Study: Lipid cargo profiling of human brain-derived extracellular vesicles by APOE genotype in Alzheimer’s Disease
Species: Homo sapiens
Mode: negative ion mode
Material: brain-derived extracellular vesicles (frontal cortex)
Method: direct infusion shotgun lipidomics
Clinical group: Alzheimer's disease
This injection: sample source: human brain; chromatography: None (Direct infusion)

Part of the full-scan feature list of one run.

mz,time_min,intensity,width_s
785.513,3.06,5.9e4,5
958.924,3.06,5.7e4,4
795.520,3.07,8.4e4,31
899.531,3.07,7.6e4,23
838.525,3.07,6.9e4,7
700.502,3.07,6.7e4,3
754.517,3.07,6.6e4,6
644.559,3.07,5.0e4,5
775.937,3.08,8.5e4,5
780.591,3.08,7.2e4,7
858.624,3.09,6.1e4,4
607.363,3.10,7.2e4,6
769.519,3.10,6.1e4,3
889.674,3.11,8.3e4,16
781.538,3.11,5.9e4,4
877.628,3.13,6.9e4,4
744.483,3.13,6.6e4,7
754.539,3.14,8.3e4,22
793.505,3.14,7.6e4,4
740.539,3.14,7.5e4,16
695.415,3.14,7.0e4,12
842.529,3.14,6.5e4,4
896.494,3.14,6.1e4,6
845.539,3.14,5.9e4,2
874.610,3.14,5.3e4,4
650.369,3.15,8.0e4,5
850.639,3.15,8.0e4,15
736.406,3.16,7.9e4,11
710.473,3.16,7.1e4,3
984.828,3.16,6.5e4,8
779.522,3.16,6.3e4,3
971.945,3.16,5.3e4,5
661.548,3.17,7.3e4,4
838.525,3.19,7.1e4,10
806.501,3.19,6.5e4,16
728.514,3.20,7.9e4,3
580.363,3.20,6.9e4,6
800.502,3.21,8.3e4,8
769.573,3.21,8.2e4,19
859.664,3.21,7.4e4,12
651.389,3.21,7.3e4,15
914.505,3.21,6.6e4,5
790.504,3.22,7.5e4,7
593.373,3.22,6.9e4,4
881.502,3.22,6.9e4,7
902.841,3.22,6.6e4,20
900.529,3.22,6.6e4,7
700.502,3.22,6.0e4,7
699.981,3.23,6.5e4,5
726.947,3.24,5.8e4,9
696.374,3.25,6.5e4,5
650.368,3.25,6.1e4,3
947.516,3.26,8.3e4,7
607.363,3.26,8.3e4,5
812.582,3.26,8.2e4,7
554.955,3.26,8.1e4,10
729.565,3.26,8.0e4,8
765.553,3.26,7.8e4,4
889.573,3.26,7.7e4,4
846.661,3.26,7.7e4,8
886.943,3.26,7.0e4,7
581.435,3.26,4.9e4,3
622.373,3.27,8.4e4,5
754.517,3.27,8.4e4,9
688.384,3.27,7.7e4,5
752.012,3.27,7.6e4,12
756.519,3.27,7.0e4,9
658.527,3.27,6.5e4,4
753.505,3.27,6.0e4,5
820.951,3.27,5.2e4,5
875.659,3.28,8.4e4,26
686.605,3.28,7.7e4,14
769.519,3.28,7.2e4,7
710.974,3.28,6.4e4,4
950.533,3.28,5.8e4,10
869.538,3.28,5.5e4,5
776.524,3.29,8.1e4,4
860.542,3.29,7.9e4,8
918.545,3.29,7.9e4,26
820.547,3.29,7.8e4,16
715.570,3.29,7.6e4,5
700.487,3.29,7.4e4,8
562.315,3.29,6.9e4,5
793.504,3.29,6.7e4,5
565.440,3.29,6.6e4,4
885.597,3.29,5.7e4,4
564.331,3.30,8.2e4,19
761.495,3.30,7.1e4,3
653.493,3.30,5.9e4,4
902.605,3.30,5.5e4,7
863.640,3.31,7.1e4,3
914.505,3.36,8.0e4,9
899.532,3.36,7.9e4,15
696.374,3.36,7.4e4,4
776.437,3.36,6.9e4,12
709.442,3.36,5.1e4,3
634.337,3.38,8.6e4,4
752.013,3.38,8.0e4,7
768.959,3.38,7.9e4,5
905.660,3.38,7.9e4,4
